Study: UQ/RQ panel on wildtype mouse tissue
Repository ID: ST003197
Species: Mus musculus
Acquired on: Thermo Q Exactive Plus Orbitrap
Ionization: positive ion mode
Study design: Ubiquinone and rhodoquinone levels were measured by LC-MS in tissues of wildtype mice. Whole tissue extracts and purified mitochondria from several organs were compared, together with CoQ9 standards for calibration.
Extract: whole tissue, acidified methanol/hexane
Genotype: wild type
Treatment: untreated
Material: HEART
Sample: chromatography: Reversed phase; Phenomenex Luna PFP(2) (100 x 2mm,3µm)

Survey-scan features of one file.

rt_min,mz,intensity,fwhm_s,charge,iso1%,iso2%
8.15,660.495,1.5e4,11,-,-,-
8.15,639.421,1.3e4,1,1,52,-
8.15,929.711,1.2e4,2,-,-,-
8.15,757.469,1.1e4,3,-,-,-
8.15,977.798,1.1e4,1,-,-,-
8.16,716.553,1.8e4,13,-,-,-
8.16,930.866,1.6e4,2,-,-,-
8.16,682.486,1.3e4,2,-,-,-
8.16,706.496,1.3e4,3,-,-,-
8.16,796.546,1.3e4,2,-,-,-
8.17,902.701,1.3e4,4,-,-,-
8.17,748.550,1.3e4,11,-,-,-
8.17,862.599,1.2e4,1,-,-,-
8.17,801.605,1.2e4,2,-,-,-
8.17,810.552,1.4e4,3,-,-,-
8.17,757.456,1.2e4,3,-,-,-
8.17,906.864,1.8e4,6,-,-,-
8.17,936.816,1.7e4,1,-,-,-
8.17,905.844,2.6e4,2,-,-,-
8.17,642.515,1.6e4,1,-,-,-
8.17,647.473,1.6e4,8,-,-,-
8.17,918.711,1.6e4,5,-,-,-
8.17,614.493,1.4e4,1,-,-,-
8.18,632.648,2.1e4,21,-,-,-
8.18,846.625,1.3e4,9,-,-,-
8.18,648.470,1.1e4,7,-,-,-
8.18,934.708,2.0e4,3,-,-,-
8.18,670.426,1.2e4,10,-,-,-
8.18,686.406,2.8e4,3,-,-,-
8.18,863.617,2.3e4,12,-,-,-
8.18,905.648,2.1e4,6,-,-,-
8.18,841.683,1.9e4,3,-,-,-
8.18,655.383,1.7e4,15,-,-,-
8.18,931.686,1.7e4,9,-,-,-
8.18,732.552,1.6e4,4,-,-,-
8.18,857.672,1.6e4,2,-,-,-
8.18,858.674,1.5e4,6,-,-,-
8.18,770.614,1.2e4,3,-,-,-
8.18,701.413,1.1e4,4,1,57,-
8.19,882.656,2.0e4,2,-,-,-
8.19,619.435,1.6e4,2,-,-,-
8.19,614.487,1.5e4,2,-,-,-
8.19,840.662,1.4e4,17,-,-,-
8.19,946.729,1.1e4,6,-,-,-
8.19,836.586,1.3e4,7,-,-,-
8.19,767.529,1.2e4,2,-,-,-
8.19,945.731,1.1e4,3,-,-,-
8.19,935.860,1.6e4,2,-,-,-
8.19,969.745,1.3e4,4,-,-,-
8.19,958.291,1.2e4,1,-,-,-
8.19,617.470,1.1e4,4,-,-,-
8.19,915.705,1.9e4,2,-,-,-
8.19,928.761,1.8e4,3,-,-,-
8.19,941.734,1.7e4,4,-,-,-
8.19,749.550,1.2e4,1,-,-,-
8.19,906.660,1.2e4,2,-,-,-
8.19,796.530,1.2e4,1,-,-,-
8.19,633.447,1.2e4,2,-,-,-
8.19,810.566,1.2e4,3,-,-,-
8.19,673.522,1.1e4,4,-,-,-
8.19,818.600,1.1e4,4,-,-,-
8.20,953.763,1.5e4,2,-,-,-
8.20,639.417,1.2e4,1,-,-,-
8.20,788.608,1.4e4,6,1,57,-
8.20,957.802,1.5e4,4,-,-,-
8.20,811.569,1.2e4,2,-,-,-
8.20,994.769,1.1e4,7,-,-,-
8.20,773.450,2.8e4,1,-,-,-
8.20,788.617,1.3e4,1,-,-,-
8.21,883.686,2.7e4,1,-,-,-
8.21,918.702,1.6e4,3,-,-,-
8.21,845.620,1.2e4,8,-,-,-
8.21,902.684,1.2e4,1,-,-,-
8.21,830.648,1.1e4,4,-,-,-
8.21,649.445,1.8e4,4,-,-,-
8.21,639.410,1.6e4,2,-,-,-
8.21,880.631,1.3e4,4,-,-,-
8.21,817.597,1.2e4,6,-,-,-
8.21,936.812,1.2e4,2,-,-,-
8.21,905.839,2.7e4,4,-,-,-
8.21,928.744,1.8e4,3,-,-,-
8.21,642.511,1.7e4,11,1,47,-
8.21,799.586,1.2e4,4,-,-,-
8.21,958.299,1.1e4,1,-,-,-
8.22,633.454,1.5e4,2,-,-,-
8.22,796.534,1.1e4,1,-,-,-
8.22,614.494,1.6e4,1,-,-,-
8.22,661.497,1.4e4,5,-,-,-
8.22,882.663,2.1e4,1,-,-,-
8.22,915.693,1.7e4,1,-,-,-
8.22,865.678,1.4e4,4,-,-,-
8.22,757.460,1.3e4,2,-,-,-
8.22,958.290,1.1e4,4,-,-,-
8.23,883.676,2.4e4,3,-,-,-
8.23,939.729,2.2e4,1,-,-,-
8.23,677.476,1.9e4,9,-,-,-
8.23,710.514,1.2e4,8,-,-,-
8.23,606.551,1.2e4,10,-,-,-
8.24,693.470,1.4e4,2,-,-,-
8.24,792.577,1.2e4,7,-,-,-
8.24,884.656,2.1e4,2,-,-,-
8.24,751.521,1.3e4,4,-,-,-
8.24,727.457,1.2e4,2,-,-,-
8.24,776.575,1.2e4,20,-,-,-
8.24,906.658,1.1e4,2,-,-,-
8.24,687.399,1.1e4,4,-,-,-
8.24,743.439,1.1e4,5,-,-,-
8.24,862.610,1.1e4,4,-,-,-
8.24,793.571,1.1e4,2,-,-,-
8.24,935.686,2.7e4,2,-,-,-
8.24,881.634,1.6e4,1,-,-,-
8.25,915.711,1.6e4,2,-,-,-
8.25,647.476,1.5e4,4,-,-,-
8.25,941.743,1.5e4,2,-,-,-
8.25,732.556,1.3e4,2,-,-,-
8.25,785.589,1.1e4,2,-,-,-
8.25,686.392,2.4e4,4,-,-,-
8.25,723.508,1.6e4,13,1,45,-
8.25,949.660,1.4e4,2,1,69,-
8.26,737.552,2.4e4,29,-,-,-
8.26,766.528,2.3e4,32,1,52,-
8.26,884.671,1.5e4,5,-,-,-
8.26,610.597,2.3e4,13,-,-,-
8.26,941.725,1.8e4,1,-,-,-
8.26,868.718,1.6e4,1,-,-,-
8.26,846.625,1.5e4,6,1,57,-
8.26,857.663,1.4e4,5,-,-,-
8.26,967.683,1.1e4,2,-,-,-
8.26,929.717,1.1e4,2,-,-,-
8.26,940.753,1.3e4,4,-,-,-
8.26,791.550,2.0e4,19,-,-,-
8.26,810.565,1.2e4,7,-,-,-
8.27,639.418,1.6e4,4,-,-,-
8.27,882.659,1.5e4,3,-,-,-
8.27,753.508,1.4e4,2,-,-,-
8.27,693.475,1.3e4,2,-,-,-
8.27,969.743,1.2e4,1,-,-,-
8.27,881.645,2.4e4,15,-,-,-
8.27,934.700,2.1e4,5,-,-,-
8.27,858.673,1.9e4,8,-,-,-
8.27,774.448,1.9e4,18,-,-,-
8.27,819.595,1.9e4,6,-,-,-
8.27,611.354,1.7e4,11,-,-,-
8.27,792.573,1.2e4,4,-,-,-
8.27,721.496,1.2e4,15,-,-,-
8.27,879.605,2.7e4,13,-,-,-
8.27,614.488,2.0e4,4,-,-,-
8.27,887.689,1.6e4,3,-,-,-
8.27,635.466,1.4e4,2,-,-,-
8.27,747.528,1.2e4,3,-,-,-
8.27,811.569,1.2e4,2,-,-,-
8.28,617.468,1.1e4,1,-,-,-
8.28,666.639,1.8e4,10,-,-,-
8.28,952.783,1.3e4,3,-,-,-
8.28,840.666,1.2e4,6,-,-,-
8.28,701.413,1.2e4,15,-,-,-
8.28,793.578,1.2e4,1,-,-,-
8.28,889.666,1.1e4,3,-,-,-
8.28,928.743,1.7e4,1,-,-,-
8.28,865.690,1.3e4,2,-,-,-
8.28,707.484,1.2e4,5,-,-,-
8.28,645.498,1.1e4,2,-,-,-
8.28,909.681,2.8e4,2,-,-,-
8.28,841.679,1.5e4,2,-,-,-
8.28,695.487,1.3e4,5,-,-,-
8.28,629.500,1.2e4,7,-,-,-
8.28,944.284,1.1e4,6,-,-,-
8.29,889.655,1.6e4,2,-,-,-
8.29,802.596,1.1e4,4,1,79,-
8.29,648.471,1.1e4,1,-,-,-
8.29,928.726,1.7e4,2,-,-,-
8.29,942.739,1.2e4,5,-,-,-
8.30,686.405,2.5e4,2,-,-,-
8.30,908.679,2.4e4,11,-,-,-
8.30,817.473,2.3e4,15,-,-,-
8.30,845.619,1.5e4,6,-,-,-
8.30,949.639,1.4e4,1,-,-,-
8.30,677.470,1.4e4,1,-,-,-
8.30,929.705,1.2e4,1,-,-,-
8.30,699.408,1.2e4,3,1,46,-
8.30,793.568,1.1e4,1,-,-,-
8.30,861.603,2.0e4,3,-,-,-
8.30,814.644,1.3e4,10,-,-,-
8.30,941.733,2.0e4,12,-,-,-
8.30,918.709,1.6e4,3,-,-,-
8.30,927.777,2.1e4,2,-,-,-
8.31,878.830,2.8e4,9,-,-,-
8.31,879.812,1.4e4,9,-,-,-
8.31,796.523,1.4e4,2,-,-,-
8.31,704.523,1.2e4,2,-,-,-
8.31,639.407,1.1e4,4,-,-,-
8.31,969.736,1.1e4,3,1,67,-
8.31,730.565,1.3e4,14,-,-,-
8.31,939.740,2.6e4,35,-,-,-
8.31,882.661,1.7e4,3,-,-,-
8.31,661.497,1.2e4,2,-,-,-
8.31,773.445,2.7e4,1,-,-,-
8.31,686.396,2.6e4,1,-,-,-
8.31,943.735,1.7e4,3,-,-,-
8.31,949.659,1.2e4,1,-,-,-
8.31,862.604,1.2e4,6,-,-,-
8.31,817.596,1.1e4,7,-,-,-
8.31,890.638,1.1e4,1,-,-,-
8.32,737.558,2.0e4,2,-,-,-
8.32,910.786,2.1e4,3,-,-,-
8.32,686.403,2.5e4,2,-,-,-
8.32,936.698,1.7e4,1,-,-,-
8.33,857.670,1.7e4,5,-,-,-
8.33,732.553,1.6e4,6,1,56,-
8.33,695.495,1.9e4,9,-,-,-
8.33,601.466,1.1e4,3,-,-,-
8.33,617.469,1.1e4,3,-,-,-
8.33,905.633,1.9e4,4,-,-,-
8.33,949.659,1.6e4,2,-,-,-
8.33,696.497,1.5e4,9,-,-,-
8.33,753.512,1.5e4,9,-,-,-
8.33,951.666,1.4e4,2,-,-,-
8.33,762.563,1.2e4,8,-,-,-
8.34,936.704,2.0e4,10,-,-,-
8.34,880.603,1.4e4,2,-,-,-
8.34,927.754,2.0e4,4,-,-,-
8.34,694.490,1.9e4,16,-,-,-
8.34,934.713,1.8e4,1,-,-,-
8.34,658.514,1.7e4,16,-,-,-
8.35,788.608,1.4e4,15,-,-,-
8.35,639.420,1.4e4,4,1,48,-
8.35,914.726,1.9e4,1,-,-,-
8.35,934.700,1.6e4,3,-,-,-
8.35,884.673,1.6e4,3,-,-,-
8.35,699.398,1.5e4,1,-,-,-
8.35,796.543,1.1e4,2,-,-,-
8.35,914.736,1.8e4,8,-,-,-
8.35,660.488,1.4e4,2,-,-,-
8.35,968.735,1.1e4,2,-,-,-
8.35,687.392,1.1e4,3,-,-,-
8.36,906.846,1.6e4,5,-,-,-
8.36,942.734,1.3e4,3,-,-,-
8.36,864.630,1.1e4,1,-,-,-
8.36,774.582,1.1e4,12,-,-,-
8.36,621.433,2.5e4,1,-,-,-
8.36,619.430,1.6e4,25,-,-,-
8.36,751.523,1.4e4,13,-,-,-
8.36,677.485,1.4e4,2,-,-,-
8.36,953.728,1.2e4,3,-,-,-
8.36,788.898,1.2e4,13,-,-,-
8.37,861.602,1.5e4,1,-,-,-
8.37,949.642,1.4e4,1,-,-,-
8.37,813.618,1.3e4,3,-,-,-
8.37,699.406,1.2e4,2,-,-,-
8.37,857.658,1.6e4,3,-,-,-
8.37,629.503,1.3e4,1,-,-,-
8.37,614.489,1.8e4,10,-,-,-
8.38,605.417,1.9e4,2,-,-,-
8.38,949.662,1.4e4,4,1,88,-
8.38,841.678,2.1e4,3,1,54,-
8.38,640.592,1.9e4,21,-,-,-
8.38,887.704,1.8e4,4,-,-,-
8.38,819.595,1.7e4,4,1,63,-
8.38,929.721,1.5e4,4,-,-,-
8.38,872.739,1.3e4,1,-,-,-
8.38,864.630,1.2e4,2,-,-,-
8.38,802.605,1.1e4,4,-,-,-
8.38,906.647,1.1e4,3,-,-,-
8.38,871.725,2.6e4,19,-,-,-
8.38,918.706,1.8e4,11,-,-,-
8.38,915.711,1.8e4,9,-,-,-
8.38,889.645,1.5e4,1,-,-,-
8.38,967.675,1.3e4,2,-,-,-
8.38,799.583,1.2e4,5,-,-,-
8.38,749.537,1.2e4,6,-,-,-
8.38,969.733,1.2e4,1,-,-,-
8.38,811.577,1.2e4,3,-,-,-
8.38,757.465,1.3e4,9,-,-,-
8.38,945.734,1.2e4,1,-,-,-
8.39,686.544,1.5e4,34,-,-,-
8.39,732.549,1.4e4,6,-,-,-
8.39,904.845,1.1e4,2,-,-,-
8.39,710.516,1.2e4,5,-,-,-
8.39,639.410,1.2e4,1,-,-,-
8.39,693.473,1.2e4,2,-,-,-
8.40,817.473,2.3e4,1,-,-,-
8.40,943.720,1.6e4,2,-,-,-
8.40,855.645,1.1e4,1,-,-,-
8.40,793.571,1.3e4,4,-,-,-
8.40,701.401,1.1e4,1,-,-,-
8.40,840.672,1.3e4,2,-,-,-
8.40,619.426,1.3e4,2,-,-,-
8.41,993.674,1.2e4,2,-,-,-
8.41,799.574,1.1e4,1,-,-,-
8.41,855.619,1.1e4,1,-,-,-
8.41,621.440,2.4e4,4,-,-,-
8.41,879.605,2.3e4,3,-,-,-
8.41,861.602,1.4e4,2,-,-,-
8.41,832.642,1.1e4,4,-,-,-
8.41,887.717,1.2e4,1,-,-,-
8.42,649.440,2.4e4,11,-,-,-
8.42,884.654,1.9e4,1,-,-,-
8.42,699.402,1.8e4,4,-,-,-
8.42,865.678,1.7e4,10,-,-,-
8.42,953.729,1.4e4,5,-,-,-
8.42,845.609,1.3e4,2,-,-,-
8.42,945.721,1.2e4,1,-,-,-
8.42,659.515,1.1e4,14,-,-,-
8.43,638.605,1.9e4,4,-,-,-
8.43,889.654,1.5e4,3,-,-,-
8.43,721.496,1.4e4,4,-,-,-
8.43,777.572,1.2e4,1,-,-,-
8.43,639.410,1.6e4,3,-,-,-
8.43,695.493,1.3e4,4,-,-,-
8.43,757.454,1.3e4,2,-,-,-
8.43,792.570,1.3e4,2,-,-,-
8.43,967.687,1.2e4,2,-,-,-
8.44,686.408,2.7e4,9,-,-,-
8.44,879.595,2.4e4,1,-,-,-
8.44,861.614,1.8e4,2,-,-,-
8.44,605.423,1.8e4,3,-,-,-
8.44,934.703,1.7e4,3,-,-,-
8.44,801.597,1.4e4,5,1,64,-
8.44,862.603,1.3e4,4,-,-,-
8.44,796.541,1.3e4,12,-,-,-
8.44,924.774,2.5e4,15,-,-,-
8.44,882.660,1.9e4,6,-,-,-
8.44,817.468,1.8e4,1,1,48,-
8.44,723.510,1.7e4,12,1,42,-
8.44,693.454,1.6e4,2,-,-,-
8.44,866.690,1.3e4,8,-,-,-
8.44,675.505,1.3e4,2,-,-,-
8.44,662.736,1.2e4,10,-,-,-
8.44,906.845,1.2e4,6,-,-,-
8.44,946.728,1.2e4,5,-,-,-
8.44,872.726,1.2e4,3,-,-,-
8.44,705.513,1.2e4,2,1,61,-
8.44,791.542,1.6e4,2,-,-,-
8.44,887.708,1.4e4,2,-,-,-
8.44,842.681,1.2e4,3,-,-,-
8.44,813.617,1.2e4,5,-,-,-
8.44,705.503,1.1e4,3,1,65,-
8.45,621.430,2.5e4,2,-,-,-
8.45,610.597,2.3e4,8,-,-,-
8.45,605.418,1.9e4,6,-,-,-
8.45,861.608,1.8e4,8,-,-,-
8.45,635.464,1.7e4,10,-,-,-
8.45,906.867,1.6e4,3,-,-,-
8.45,878.837,1.4e4,1,-,-,-
8.45,810.569,1.1e4,1,-,-,-
8.45,884.661,2.4e4,1,-,-,-
8.45,693.464,1.8e4,9,-,-,-
8.45,931.682,1.5e4,6,-,-,-
8.45,926.778,1.4e4,1,-,-,-
8.45,702.536,1.2e4,4,-,-,-
8.45,773.564,1.1e4,4,-,-,-
8.45,880.622,1.4e4,3,-,-,-
8.45,633.459,1.2e4,2,-,-,-
8.45,945.728,1.2e4,1,1,87,-
8.45,730.556,1.1e4,1,-,-,-
8.46,610.610,2.0e4,2,-,-,-
8.46,863.616,2.0e4,14,-,-,-
8.46,929.713,1.7e4,4,-,-,-
8.46,928.709,1.4e4,3,-,-,-
8.46,842.687,1.3e4,1,-,-,-
8.46,820.602,1.3e4,20,-,-,-
8.46,840.654,1.2e4,1,-,-,-
8.46,683.442,1.4e4,3,-,-,-
8.46,753.517,1.2e4,2,-,-,-
8.47,881.650,2.4e4,5,-,-,-
8.47,931.660,1.5e4,1,-,-,-
8.47,932.686,1.2e4,3,-,-,-
8.47,947.729,1.1e4,2,-,-,-
8.47,905.636,2.0e4,8,-,-,-
8.47,632.640,1.9e4,1,-,-,-
8.47,882.671,1.9e4,2,-,-,-
8.47,819.599,1.7e4,9,-,-,-
8.47,881.634,1.7e4,1,-,-,-
8.47,655.382,1.6e4,12,-,-,-
8.47,943.722,1.6e4,5,-,-,-
8.47,836.580,1.4e4,11,-,-,-
8.47,660.494,1.4e4,16,-,-,-
8.47,887.710,1.4e4,2,-,-,-
8.47,902.699,1.2e4,3,-,-,-
8.47,864.629,1.1e4,10,-,-,-
8.48,908.681,2.5e4,23,-,-,-
8.48,621.439,2.4e4,5,-,-,-
8.48,938.732,2.4e4,39,-,-,-
8.48,879.601,2.4e4,5,-,-,-
8.48,934.706,2.0e4,4,-,-,-
8.48,951.660,1.9e4,1,-,-,-
8.48,677.477,1.9e4,16,-,-,-
8.48,949.660,1.6e4,2,-,-,-
8.48,788.606,1.6e4,10,-,-,-
8.48,872.742,1.5e4,1,-,-,-
8.48,757.464,1.3e4,4,-,-,-
8.48,859.676,1.2e4,1,-,-,-
8.48,914.740,1.6e4,6,-,-,-
8.48,707.482,1.2e4,17,-,-,-
8.48,617.468,1.1e4,3,-,-,-
8.48,747.532,1.4e4,2,-,-,-
8.48,753.506,1.4e4,4,-,-,-
8.48,651.449,1.1e4,5,-,-,-
8.49,610.613,2.2e4,1,-,-,-
8.49,927.717,1.3e4,1,-,-,-
